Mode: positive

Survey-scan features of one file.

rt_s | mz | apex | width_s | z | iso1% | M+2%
1060 | 566.521 | 6.6e1 | 4 | - | - | -
1060 | 741.821 | 6.0e1 | 5 | - | - | -
1060 | 580.532 | 6.0e1 | 4 | - | - | -
1060 | 809.784 | 5.2e1 | 5 | - | - | -
1060 | 686.598 | 4.1e1 | 6 | - | - | -
1060 | 413.253 | 4.0e1 | 4 | - | - | -
1060 | 1346.571 | 3.1e1 | 6 | - | - | -
1060 | 532.438 | 2.8e1 | 4 | - | - | -
1060 | 1414.533 | 2.2e1 | 6 | - | - | -
1060 | 1518.565 | 1.9e1 | 4 | - | - | -
1060 | 681.658 | 1.8e1 | 5 | - | - | -
1060 | 552.502 | 5.7e1 | 9 | - | - | -
1060 | 633.572 | 3.3e1 | 3 | - | - | -
1060 | 573.469 | 3.1e1 | 6 | - | - | -
1060 | 1450.582 | 2.8e1 | 4 | - | - | -
1060 | 535.460 | 2.4e1 | 4 | - | - | -
1061 | 688.604 | 5.6e1 | 8 | - | - | -
1061 | 1178.672 | 5.6e1 | 10 | - | - | -
1061 | 1021.577 | 5.2e1 | 5 | - | - | -
1061 | 1006.659 | 5.0e1 | 8 | - | - | -
1061 | 1217.686 | 3.8e1 | 3 | - | - | -
1061 | 551.488 | 3.4e1 | 3 | - | - | -
1061 | 567.863 | 2.6e1 | 3 | - | - | -
1061 | 718.651 | 4.8e1 | 8 | - | - | -
1061 | 700.615 | 4.0e1 | 6 | - | - | -
1061 | 1074.651 | 3.9e1 | 9 | 1 | 49 | -
1061 | 1221.628 | 3.4e1 | 9 | - | - | -
1061 | 1210.605 | 3.3e1 | 9 | - | - | -
1061 | 977.715 | 2.3e1 | 7 | - | - | -
1061 | 1179.657 | 1.8e1 | 4 | - | - | -
1061 | 722.357 | 1.2e1 | 5 | - | - | -
1062 | 620.568 | 7.3e1 | 4 | - | - | -
1062 | 673.837 | 6.2e1 | 2 | - | - | -
1062 | 1314.620 | 4.8e1 | 7 | - | - | -
1062 | 1142.639 | 4.2e1 | 7 | - | - | -
1062 | 1013.746 | 4.1e1 | 8 | - | - | -
1062 | 526.489 | 3.3e1 | 5 | - | - | -
1062 | 524.490 | 3.0e1 | 4 | - | - | -
1062 | 570.567 | 2.6e1 | 4 | - | - | -
1062 | 676.616 | 6.6e1 | 13 | - | - | -
1062 | 537.876 | 4.8e1 | 13 | - | - | -
1062 | 326.869 | 2.3e1 | 6 | - | - | -
1062 | 683.603 | 1.4e1 | 4 | - | - | -
1063 | 588.505 | 6.4e1 | 11 | - | - | -
1063 | 582.550 | 5.7e1 | 6 | - | - | -
1063 | 1081.710 | 4.6e1 | 8 | - | - | -
1063 | 584.560 | 4.4e1 | 4 | - | - | -
1063 | 609.430 | 4.2e1 | 5 | - | - | -
1063 | 640.541 | 4.0e1 | 7 | - | - | -
1063 | 716.630 | 3.9e1 | 7 | - | - | -
1063 | 642.546 | 3.7e1 | 3 | - | - | -
1063 | 512.484 | 2.4e1 | 5 | - | - | -
1063 | 571.444 | 2.4e1 | 4 | - | - | -
1063 | 666.648 | 7.3e1 | 5 | - | - | -
1063 | 1110.699 | 6.4e1 | 9 | 1 | 29 | -
1063 | 565.520 | 4.4e1 | 4 | - | - | -
1063 | 563.485 | 3.4e1 | 5 | - | - | -
1063 | 599.485 | 3.1e1 | 6 | - | - | -
1063 | 498.469 | 2.9e1 | 6 | - | - | -
1063 | 584.458 | 2.6e1 | 4 | - | - | -
1063 | 796.705 | 2.2e1 | 5 | - | - | -
1063 | 1414.562 | 2.2e1 | 3 | - | - | -
1063 | 569.547 | 2.1e1 | 4 | - | - | -
1064 | 632.552 | 6.9e1 | 6 | - | - | -
1064 | 945.758 | 5.7e1 | 8 | - | - | -
1064 | 870.702 | 5.2e1 | 4 | - | - | -
1064 | 649.598 | 4.1e1 | 10 | - | - | -
1064 | 595.557 | 3.8e1 | 3 | - | - | -
1064 | 522.461 | 3.5e1 | 6 | - | - | -
1064 | 567.854 | 2.9e1 | 6 | - | - | -
1064 | 1217.645 | 2.7e1 | 4 | - | - | -
1064 | 643.548 | 2.6e1 | 4 | - | - | -
1064 | 1000.685 | 1.7e1 | 4 | - | - | -
1064 | 338.325 | 1.5e1 | 5 | - | - | -
1064 | 660.592 | 7.1e1 | 6 | - | - | -
1064 | 601.505 | 4.1e1 | 4 | - | - | -
1064 | 706.645 | 4.0e1 | 6 | - | - | -
1064 | 696.618 | 3.2e1 | 5 | - | - | -
1064 | 730.656 | 2.8e1 | 5 | - | - | -
1064 | 542.528 | 2.2e1 | 4 | - | - | -
1065 | 604.536 | 6.8e1 | 6 | - | - | -
1065 | 616.530 | 6.6e1 | 6 | 1 | 62 | -
1065 | 614.514 | 4.4e1 | 11 | - | - | -
1065 | 524.475 | 4.0e1 | 5 | - | - | -
1065 | 560.479 | 3.9e1 | 5 | - | - | -
1065 | 684.578 | 3.3e1 | 9 | - | - | -
1065 | 508.450 | 3.0e1 | 5 | - | - | -
1065 | 1142.623 | 2.8e1 | 3 | - | - | -
1065 | 523.471 | 2.1e1 | 5 | - | - | -
1065 | 674.598 | 6.3e1 | 5 | - | - | -
1065 | 628.526 | 4.2e1 | 4 | - | - | -
1065 | 600.501 | 3.7e1 | 6 | - | - | -
1065 | 587.482 | 3.5e1 | 5 | - | - | -
1065 | 622.384 | 3.2e1 | 4 | - | - | -
1065 | 530.803 | 3.2e1 | 6 | - | - | -
1065 | 687.601 | 3.1e1 | 8 | - | - | -
1065 | 572.469 | 2.5e1 | 5 | - | - | -
1065 | 585.465 | 2.4e1 | 4 | - | - | -
1065 | 545.441 | 2.2e1 | 4 | - | - | -
1065 | 431.896 | 2.1e1 | 5 | - | - | -
1066 | 664.615 | 7.4e1 | 15 | - | - | -
1066 | 551.498 | 4.9e1 | 6 | - | - | -
1066 | 870.716 | 4.9e1 | 3 | - | - | -
1066 | 656.562 | 4.1e1 | 10 | - | - | -
1066 | 686.605 | 3.2e1 | 4 | - | - | -
1066 | 546.465 | 3.0e1 | 6 | - | - | -
1066 | 215.126 | 2.1e1 | 4 | - | - | -
1066 | 722.696 | 2.0e1 | 3 | - | - | -
1066 | 594.553 | 7.2e1 | 3 | - | - | -
1066 | 469.893 | 7.0e1 | 4 | - | - | -
1066 | 568.543 | 5.6e1 | 4 | - | - | -
1066 | 540.512 | 5.0e1 | 11 | - | - | -
1066 | 603.509 | 4.6e1 | 4 | - | - | -
1066 | 591.513 | 4.4e1 | 3 | - | - | -
1066 | 615.513 | 3.6e1 | 5 | - | - | -
1066 | 575.498 | 3.5e1 | 4 | - | - | -
1066 | 526.502 | 3.2e1 | 5 | - | - | -
1066 | 512.476 | 2.8e1 | 6 | - | - | -
1066 | 586.485 | 2.7e1 | 5 | - | - | -
1066 | 735.724 | 2.4e1 | 3 | - | - | -
1067 | 562.486 | 5.6e1 | 5 | - | - | -
1067 | 536.480 | 4.9e1 | 7 | - | - | -
1067 | 673.834 | 4.6e1 | 3 | - | - | -
1067 | 631.550 | 4.0e1 | 4 | - | - | -
1067 | 539.492 | 3.2e1 | 4 | - | - | -
1067 | 521.447 | 2.8e1 | 2 | - | - | -
1067 | 653.637 | 2.1e1 | 3 | - | - | -
1067 | 518.437 | 2.1e1 | 3 | - | - | -
1068 | 596.561 | 7.1e1 | 5 | - | - | -
1068 | 105.960 | 3.2e1 | 6 | - | - | -
1069 | 670.599 | 2.9e1 | 6 | - | - | -
1069 | 422.777 | 3.7e1 | 3 | - | - | -
1070 | 137.969 | 5.6e1 | 4 | - | - | -
1070 | 169.974 | 5.6e1 | 5 | - | - | -
1070 | 158.002 | 5.6e1 | 3 | - | - | -
1070 | 178.987 | 3.3e1 | 3 | - | - | -
1070 | 459.706 | 2.1e1 | 7 | - | - | -
1071 | 124.962 | 3.0e1 | 9 | - | - | -
1071 | 342.793 | 2.6e1 | 3 | - | - | -
1071 | 479.690 | 2.5e1 | 3 | - | - | -
1071 | 165.985 | 7.4e1 | 5 | - | - | -
1071 | 163.995 | 2.0e1 | 7 | - | - | -
1072 | 458.712 | 4.2e1 | 4 | - | - | -
1072 | 126.967 | 3.1e1 | 9 | - | - | -
1072 | 108.968 | 1.9e1 | 5 | - | - | -
1073 | 341.793 | 7.5e1 | 5 | - | - | -
1073 | 253.899 | 6.0e1 | 5 | - | - | -
1073 | 396.716 | 5.2e1 | 3 | - | - | -
1073 | 425.738 | 5.2e1 | 6 | - | - | -
1073 | 413.714 | 3.9e1 | 3 | - | - | -
1073 | 525.667 | 2.2e1 | 4 | - | - | -
1073 | 215.890 | 1.9e1 | 6 | - | - | -
1073 | 398.734 | 1.1e1 | 5 | - | - | -
1073 | 239.888 | 6.8e1 | 5 | - | - | -
1073 | 256.903 | 4.8e1 | 3 | - | - | -
1073 | 133.927 | 2.7e1 | 4 | - | - | -
1073 | 217.858 | 2.5e1 | 5 | - | - | -
1074 | 172.955 | 6.8e1 | 4 | - | - | -
1074 | 131.935 | 6.2e1 | 3 | - | - | -
1074 | 270.883 | 4.6e1 | 7 | - | - | -
1074 | 446.698 | 2.8e1 | 4 | - | - | -
1075 | 199.979 | 2.6e1 | 5 | - | - | -
1075 | 229.859 | 1.2e1 | 4 | - | - | -
1075 | 169.979 | 7.1e1 | 6 | - | - | -
1076 | 109.025 | 1.8e1 | 12 | - | - | -
1076 | 174.961 | 1.3e1 | 3 | - | - | -
1076 | 259.878 | 4.3e1 | 5 | - | - | -
1077 | 453.749 | 4.3e1 | 3 | - | - | -
1077 | 145.931 | 3.9e1 | 5 | - | - | -
1077 | 263.859 | 3.1e1 | 6 | - | - | -
1077 | 165.984 | 2.2e1 | 5 | - | - | -
1077 | 151.955 | 2.0e1 | 5 | - | - | -
1077 | 125.477 | 1.3e1 | 4 | - | - | -
1078 | 171.993 | 7.1e1 | 12 | - | - | -
1078 | 136.463 | 1.7e1 | 4 | - | - | -
1078 | 141.001 | 1.3e1 | 5 | - | - | -
1078 | 147.970 | 6.8e1 | 13 | - | - | -
1078 | 455.739 | 2.2e1 | 6 | - | - | -
1078 | 183.987 | 2.1e1 | 7 | - | - | -
1078 | 185.921 | 1.6e1 | 3 | - | - | -
1079 | 112.962 | 4.6e1 | 12 | - | - | -
1079 | 408.764 | 4.1e1 | 16 | - | - | -
1079 | 110.524 | 3.2e1 | 12 | - | - | -
1080 | 130.008 | 1.9e1 | 6 | - | - | -
1080 | 236.941 | 1.7e1 | 7 | - | - | -
1080 | 125.970 | 1.3e1 | 6 | - | - | -
1080 | 114.974 | 7.0e1 | 8 | - | - | -
1081 | 338.830 | 3.9e1 | 10 | - | - | -
1081 | 185.962 | 3.4e1 | 8 | - | - | -
1081 | 210.919 | 3.0e1 | 7 | - | - | -
1081 | 103.961 | 1.2e1 | 4 | - | - | -
1081 | 172.961 | 1.1e1 | 4 | - | - | -
1081 | 259.874 | 2.6e1 | 3 | - | - | -
1081 | 421.769 | 1.5e1 | 5 | - | - | -
1081 | 318.777 | 1.3e1 | 5 | - | - | -
1082 | 129.961 | 1.3e1 | 5 | - | - | -
1082 | 334.861 | 6.2e1 | 4 | - | - | -
1082 | 137.985 | 1.6e1 | 4 | - | - | -
1083 | 334.856 | 5.4e1 | 9 | - | - | -
1083 | 149.954 | 3.0e1 | 6 | - | - | -
